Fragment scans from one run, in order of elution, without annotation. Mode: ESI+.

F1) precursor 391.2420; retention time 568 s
strong (>30%): 184.0732 391.2408
medium (5-30%): 124.9977 180.9610 264.2663 371.2568 372.2697 375.0234 380.2638 389.2530

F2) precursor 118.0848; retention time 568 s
strong (>30%): 118.0850
medium (5-30%): 106.0217
weak (<5%): 76.9351 100.0750

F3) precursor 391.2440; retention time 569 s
strong (>30%): 184.0707 391.2428
medium (5-30%): 124.9970 180.9501 258.1141 268.1464 371.2657 371.7610 380.2683
weak (<5%): 132.0102

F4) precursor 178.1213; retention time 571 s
strong (>30%): 178.1192
medium (5-30%): 128.9631 135.9205 135.9679 153.9285 155.9780 159.0060 176.0067
weak (<5%): 119.0451 155.9250

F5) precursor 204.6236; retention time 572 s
strong (>30%): 131.0004 149.0120 193.1137
medium (5-30%): 75.0087 82.9792 83.0841 135.1141 184.1127 194.1192 202.1229

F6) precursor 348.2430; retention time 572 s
strong (>30%): 311.1859 348.2409
medium (5-30%): 112.0273 131.0006 223.0487 237.2187 293.1776 312.1960 329.2035
weak (<5%): 330.2012

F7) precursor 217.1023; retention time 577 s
strong (>30%): 217.1031
medium (5-30%): 97.0616 121.0959 133.9289 142.9574 165.1205 174.9629
weak (<5%): 132.9543 154.1205

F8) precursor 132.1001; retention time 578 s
strong (>30%): 86.0959 132.1009
medium (5-30%): 88.0013 103.0940 110.0120 111.0195 113.9641 121.0322 121.9650

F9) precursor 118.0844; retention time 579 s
strong (>30%): 118.0844
medium (5-30%): 116.9694 117.9584
weak (<5%): 116.9855 117.0706 118.0228

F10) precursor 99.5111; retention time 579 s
strong (>30%): 87.0027 88.0040
medium (5-30%): 77.9959 82.9952 88.9968 93.0003 97.0097

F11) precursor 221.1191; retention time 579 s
strong (>30%): 130.9996 221.1178
medium (5-30%): 82.9807 148.9755 149.0103 157.0747 166.0846 173.0584 197.0476 203.0311

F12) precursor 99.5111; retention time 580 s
strong (>30%): 83.9961 87.0025 88.0042 97.0077
medium (5-30%): 77.9958 78.9985 88.9992 93.0018 96.0090

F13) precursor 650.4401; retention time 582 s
strong (>30%): 184.0724 650.4395
medium (5-30%): 185.0741
weak (<5%): 124.9989

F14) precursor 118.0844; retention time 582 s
strong (>30%): 118.0853
medium (5-30%): 76.9313 106.0338 110.1125

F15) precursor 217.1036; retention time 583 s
strong (>30%): 206.1219 217.1028
medium (5-30%): 112.9892 126.9796 131.0003 144.0483 164.9832 175.9594 197.1185 206.2432

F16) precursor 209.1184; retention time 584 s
strong (>30%): 209.1181
medium (5-30%): 107.0857 123.0352 148.8578 149.0141 150.0632 163.0950 167.0240 171.0202 181.1036

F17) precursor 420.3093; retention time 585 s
strong (>30%): 107.0872 117.0697 121.0978 123.1159 149.0951 201.1095 269.2368 311.2353 341.1785 367.2028

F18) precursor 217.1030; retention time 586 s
strong (>30%): 217.1016
medium (5-30%): 85.1022 130.9983 133.9323 149.9615 174.9518 176.9557 192.1087 197.1206 206.1176

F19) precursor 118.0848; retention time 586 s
strong (>30%): 118.0835
medium (5-30%): 74.9350 88.0751 115.9606

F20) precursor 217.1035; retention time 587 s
strong (>30%): 217.1020
medium (5-30%): 79.0546 117.0159 151.0208 164.9803 165.0317 192.1177 195.1366 198.8604 212.1719

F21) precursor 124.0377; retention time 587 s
strong (>30%): 124.0382
medium (5-30%): 113.9650
weak (<5%): 78.0321 82.0640 115.9546

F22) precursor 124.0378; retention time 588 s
strong (>30%): 124.0381
weak (<5%): 113.0225 113.9641 114.0168 116.9699

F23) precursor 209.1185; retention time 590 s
strong (>30%): 209.1190
medium (5-30%): 81.0677 82.0775 86.9745 130.9971 149.0114 150.0638 161.1327 180.9692 203.1793

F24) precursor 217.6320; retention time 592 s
strong (>30%): 131.0004 149.0105 197.1174 206.1229
medium (5-30%): 81.0684 93.0702 112.9890 132.0005 153.1258 215.1250

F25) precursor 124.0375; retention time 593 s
strong (>30%): 124.0377
weak (<5%): 78.0341 88.0216 99.9441 113.9601 115.9587

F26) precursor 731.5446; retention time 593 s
strong (>30%): 184.0717 377.2650
medium (5-30%): 374.2553 378.2685
weak (<5%): 337.2076 374.7573 551.3931 551.9019

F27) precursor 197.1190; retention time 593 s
strong (>30%): 131.0013 149.0119 197.1175
medium (5-30%): 109.0987 151.1479 154.9670 157.9710 161.1344 167.0226 173.9783

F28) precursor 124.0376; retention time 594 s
strong (>30%): 124.0380
weak (<5%): 80.0491 113.9605 115.9432 115.9626

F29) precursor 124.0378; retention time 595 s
strong (>30%): 124.0374
weak (<5%): 80.0488 81.0568 99.9461 102.9427 111.0369 113.9616 115.9606 116.9710

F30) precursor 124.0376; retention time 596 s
strong (>30%): 124.0372
weak (<5%): 90.9469 113.9644 115.9601

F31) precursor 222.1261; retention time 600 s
strong (>30%): 222.1241
medium (5-30%): 131.0002 149.0076 201.1625 205.1940
weak (<5%): 147.1045 162.1278 163.1516 167.0870 180.0758

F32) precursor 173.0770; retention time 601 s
strong (>30%): 173.0762
medium (5-30%): 128.9462 130.9302 131.9289 132.9585 134.9542 149.0326 159.9569 163.9715

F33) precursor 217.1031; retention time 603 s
strong (>30%): 217.1032
medium (5-30%): 79.0537 80.9460 115.9605 174.9063 174.9514 176.9478 192.9695 193.9183 196.0850

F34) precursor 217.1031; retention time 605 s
strong (>30%): 217.1041
medium (5-30%): 97.0990 130.9971 133.9302 135.9134 135.9782 151.0041 158.9314 174.9606 191.9809

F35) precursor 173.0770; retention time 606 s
strong (>30%): 173.0778
medium (5-30%): 115.9437 130.0649 131.9292 133.9278 153.9538
weak (<5%): 142.9491 154.9639

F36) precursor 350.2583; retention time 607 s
strong (>30%): 350.2568
medium (5-30%): 112.0250 121.0300 131.0027 149.0149 223.0444 239.2375 264.2600 313.2031 313.2791

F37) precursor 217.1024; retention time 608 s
strong (>30%): 135.9238 217.1025
medium (5-30%): 90.9739 131.0801 133.9262 148.9643 151.9451 165.0179 176.9692 210.1280

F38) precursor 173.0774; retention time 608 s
strong (>30%): 173.0762
medium (5-30%): 113.0339 128.1018 131.9321 133.9281 144.9773 147.9656 149.9381 155.1064 156.0924

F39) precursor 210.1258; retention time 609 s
strong (>30%): 149.0090 150.0627 210.1256
medium (5-30%): 98.0589 130.9970 145.0981 151.0974 168.0474 193.1587 203.0564

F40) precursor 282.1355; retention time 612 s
strong (>30%): 219.1115 252.1218 282.1361
medium (5-30%): 220.1087 229.1225 230.1237 242.2501 243.1184 245.2349 268.1389

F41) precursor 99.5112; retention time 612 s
strong (>30%): 78.9969 87.0031 88.0035 97.0082
medium (5-30%): 87.9864 88.0218

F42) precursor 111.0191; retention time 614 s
strong (>30%): 77.9971 87.0026 88.0039 97.0110 100.0101 106.0147 109.0178
medium (5-30%): 78.9995 111.0210

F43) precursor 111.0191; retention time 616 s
strong (>30%): 87.0027 88.0035 97.0108
medium (5-30%): 78.9986 83.9979 97.9993 100.0085 102.9553 106.0131 109.0189

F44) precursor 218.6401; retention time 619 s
strong (>30%): 131.0014 207.1309 217.1024
medium (5-30%): 95.0841 149.0086 149.1487 167.0204 208.1348 209.1338 216.1433

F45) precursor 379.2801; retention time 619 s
strong (>30%): 379.2821
medium (5-30%): 112.0262 340.2003 376.7831 377.2712 377.7752
weak (<5%): 99.0186 139.1085 155.0870 267.1111

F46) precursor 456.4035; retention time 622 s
strong (>30%): 456.4056
medium (5-30%): 85.0274 95.0865 397.3366
weak (<5%): 97.1037 144.1022 184.0724 288.2657 314.2164 317.0549

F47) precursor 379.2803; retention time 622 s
strong (>30%): 121.0952 289.2495 343.1963 379.2781
medium (5-30%): 94.0300 109.1054 191.1371 227.1125 271.2370 377.7370

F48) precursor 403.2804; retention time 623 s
strong (>30%): 403.2802
medium (5-30%): 125.0910 167.0931 256.0374 266.0538 278.8357 328.9317 343.1913 363.1635 371.2441

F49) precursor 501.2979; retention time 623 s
strong (>30%): 501.2969
medium (5-30%): 90.9709 123.0381 133.1061 154.9401 271.1505 321.0887 349.9539 367.1479 498.4530

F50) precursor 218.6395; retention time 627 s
strong (>30%): 149.0105 207.1297
medium (5-30%): 123.1148 131.0018 135.1195 167.0224 198.1261 216.1389 217.1031
weak (<5%): 97.0976

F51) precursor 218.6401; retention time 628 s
strong (>30%): 130.9996 198.1269 207.1316 217.1026
medium (5-30%): 95.0824 149.0108 165.1661 192.0820 208.1327 216.1371

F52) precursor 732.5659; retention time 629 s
strong (>30%): 379.2802
medium (5-30%): 184.0723 376.2753 380.2831 554.4200 554.9213
weak (<5%): 376.7704

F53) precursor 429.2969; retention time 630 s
strong (>30%): 429.2975
medium (5-30%): 376.2721 427.2378 427.3006
weak (<5%): 126.0277 249.1315 264.2638 376.7726 410.2884 426.2887

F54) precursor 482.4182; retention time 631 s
strong (>30%): 482.4203
medium (5-30%): 85.0278 292.2392 321.2650
weak (<5%): 125.0225 179.0768 237.2203 250.9935 255.1516 259.9894

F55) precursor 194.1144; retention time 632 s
strong (>30%): 135.0426 194.1150
medium (5-30%): 110.9754 111.9267 125.9640 133.0839 134.8553 136.0438

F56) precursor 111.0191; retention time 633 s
strong (>30%): 88.0035 97.0078
medium (5-30%): 78.9984 87.0021 89.0014 91.9877 98.0101 100.0111 109.0195 111.0187

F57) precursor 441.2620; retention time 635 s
strong (>30%): 441.2590
medium (5-30%): 109.1016 121.0988 170.9752 300.0782 300.2827 302.8372 399.2385 439.1855 439.4062

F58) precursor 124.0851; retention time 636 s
strong (>30%): 124.0840
medium (5-30%): 115.9586
weak (<5%): 84.9444

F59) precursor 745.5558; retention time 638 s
strong (>30%): 184.0720 603.5329 604.5381 745.5554
medium (5-30%): 265.2512 385.2722 600.5052 601.5115 605.5380 742.5208

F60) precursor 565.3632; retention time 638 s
strong (>30%): 565.3659
weak (<5%): 101.0672 282.2548 283.1797 295.1193 347.6708 387.7333 397.2171 478.3286 563.4980

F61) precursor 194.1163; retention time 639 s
strong (>30%): 194.1178
medium (5-30%): 92.9670 120.0797 134.1074 134.9664 135.0415 136.0489 152.0358 158.0372

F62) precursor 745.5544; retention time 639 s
strong (>30%): 184.0731 603.5346 604.5383 745.5594
medium (5-30%): 265.2513 385.2693 600.5078 601.5131 605.5459 742.5334

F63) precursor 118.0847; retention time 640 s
strong (>30%): 118.0855
medium (5-30%): 97.0081

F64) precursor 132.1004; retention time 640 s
strong (>30%): 78.9955 86.0933 111.0200 132.0979
medium (5-30%): 89.0114 97.0056 106.0112 115.0486 121.0188 121.9651

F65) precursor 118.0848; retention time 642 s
strong (>30%): 118.0826
medium (5-30%): 76.9319 90.9045 112.9505

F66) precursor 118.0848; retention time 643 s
strong (>30%): 118.0842
medium (5-30%): 76.9315
weak (<5%): 80.9351

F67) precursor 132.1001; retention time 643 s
strong (>30%): 86.0929 132.0990
medium (5-30%): 87.0943 100.0120 109.0171 110.0179 111.0191 112.0158 115.9638 116.9662

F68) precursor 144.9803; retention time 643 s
strong (>30%): 131.9605 144.9801
medium (5-30%): 104.0394 116.9729 121.9645 127.9711 132.9528
weak (<5%): 121.9399

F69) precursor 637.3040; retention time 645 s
strong (>30%): 581.2414 637.3054
medium (5-30%): 147.1176 337.0212 393.0847 525.1800 582.2448
weak (<5%): 239.0453 469.1142 526.1760

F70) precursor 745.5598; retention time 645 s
strong (>30%): 184.0714 385.2746 603.5345 604.5385
medium (5-30%): 265.2514 364.2596 600.5084 601.5147 742.5300 745.5605

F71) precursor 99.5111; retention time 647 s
strong (>30%): 88.0037 97.0083
medium (5-30%): 76.9300 83.9961 89.0008 96.0207

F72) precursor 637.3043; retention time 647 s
strong (>30%): 581.2460 637.3067
medium (5-30%): 166.1027 184.0744 222.9505 313.2764 337.0203 413.0592 582.2493 635.5137

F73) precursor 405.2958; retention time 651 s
strong (>30%): 405.2941
medium (5-30%): 155.1247 164.9284 171.1308 193.0918 242.1130 253.0879 337.1476 374.1377 403.1330

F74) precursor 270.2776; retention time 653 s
strong (>30%): 270.2805
medium (5-30%): 86.1017 187.1017 209.9825 222.9026 230.0744 242.2840
weak (<5%): 130.1189 137.0641 138.1022

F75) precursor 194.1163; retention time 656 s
strong (>30%): 135.0434 194.1184
medium (5-30%): 136.0489 153.9503

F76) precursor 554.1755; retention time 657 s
strong (>30%): 223.0622 355.0680 371.0989 372.1014
medium (5-30%): 207.0323 225.0398 281.0549 285.0109 299.0587 356.0665

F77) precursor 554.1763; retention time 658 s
strong (>30%): 223.0623 355.0697 371.1003 372.1029
medium (5-30%): 207.0308 225.0407 266.9971 285.0090 297.0811 299.0587

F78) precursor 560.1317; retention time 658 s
strong (>30%): 560.1324
medium (5-30%): 147.8648 223.0577 225.0608 289.1461 372.1078 373.0942 374.1008 393.7364 557.3818

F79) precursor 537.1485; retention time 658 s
strong (>30%): 223.0655 355.0680 371.0999
medium (5-30%): 281.0493 285.0086 299.0558 356.0712 357.0673 372.1035 373.1003

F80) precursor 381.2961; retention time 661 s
strong (>30%): 189.0007 339.1841 357.1891 381.2986
medium (5-30%): 174.9875 203.0171 213.0423 340.1820 341.1776 359.1904

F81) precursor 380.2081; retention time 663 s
strong (>30%): 189.0019 339.1791 357.1893
medium (5-30%): 181.0269 185.0073 199.0004 199.0256 213.0092 340.1802 341.1743

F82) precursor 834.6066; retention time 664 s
strong (>30%): 184.0719 834.6010
medium (5-30%): 124.9998 650.6429 651.5325 653.5498 668.6552 669.6554 832.5917
weak (<5%): 651.6423

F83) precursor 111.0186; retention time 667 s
strong (>30%): 88.0024 97.0081
medium (5-30%): 78.9970 82.9975 97.9987 100.0131 109.0178

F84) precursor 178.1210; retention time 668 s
strong (>30%): 178.1190
medium (5-30%): 91.0536 119.0502 135.9265 147.9622 155.9769

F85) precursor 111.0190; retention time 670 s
strong (>30%): 78.9972 88.0046 97.0097 100.0126 106.0149
medium (5-30%): 89.0002 91.0087 97.9805 98.0030 109.0164

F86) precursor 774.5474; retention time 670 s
strong (>30%): 184.0728 385.2721 772.5850 774.5431
medium (5-30%): 195.0016 386.2772 390.2780 631.5519 633.5185 771.5115

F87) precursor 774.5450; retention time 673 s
strong (>30%): 184.0707 385.2694 774.5448
medium (5-30%): 292.3010 339.2857 386.2740 633.5154 771.5204 772.5123 772.5804

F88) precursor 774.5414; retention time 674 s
strong (>30%): 184.0721 385.2730 390.2768 774.5455
medium (5-30%): 292.2968 337.2751 386.2781 633.5311 634.5204 772.5864

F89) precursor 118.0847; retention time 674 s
strong (>30%): 118.0846
medium (5-30%): 100.9580 112.9522

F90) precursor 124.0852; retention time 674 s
strong (>30%): 124.0857
weak (<5%): 84.0431 84.0625 94.8984 100.0048 109.0270 116.9716

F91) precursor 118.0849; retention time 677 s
strong (>30%): 118.0852
weak (<5%): 94.9408

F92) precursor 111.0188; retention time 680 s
strong (>30%): 78.9973 88.0037 89.0003 97.0080 109.0147
medium (5-30%): 79.9954 98.0046 100.0142 106.0129

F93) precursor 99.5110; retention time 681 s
strong (>30%): 88.0013 97.0055 98.0064

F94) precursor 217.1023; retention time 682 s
strong (>30%): 217.1047
medium (5-30%): 93.0377 115.9593 133.9331 135.9230 174.9494 192.9694

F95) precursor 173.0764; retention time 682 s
strong (>30%): 173.0774
medium (5-30%): 133.9275
weak (<5%): 130.0568

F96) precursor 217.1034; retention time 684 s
strong (>30%): 217.1015
medium (5-30%): 90.9733 133.9290 134.9213 135.9223 150.1035 151.9381 153.9343 176.9521
weak (<5%): 174.9608

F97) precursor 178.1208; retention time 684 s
strong (>30%): 178.1199
medium (5-30%): 119.0484 135.0258 135.9233 150.1008

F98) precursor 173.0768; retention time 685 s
strong (>30%): 173.0789
medium (5-30%): 130.0578 132.0079 138.9608 151.0126 154.9571 155.1055

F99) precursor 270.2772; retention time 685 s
strong (>30%): 270.2791
medium (5-30%): 193.1985 224.8963 261.0590
weak (<5%): 79.0517 142.9789 184.8907 258.7711 267.9729

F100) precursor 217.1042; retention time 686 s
strong (>30%): 217.1021
medium (5-30%): 85.0630 116.1051 133.9307 135.9259 151.9380 169.9408 174.9506 175.9561 176.9492

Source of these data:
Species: Mus musculus
MS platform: Bruker impact HD (Q-TOF)
Preparation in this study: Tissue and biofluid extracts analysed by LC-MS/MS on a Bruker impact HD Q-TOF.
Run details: time: embryonic day 17.5
Project: Maternal and fetal metabolites during MIA (mouse) E17.5
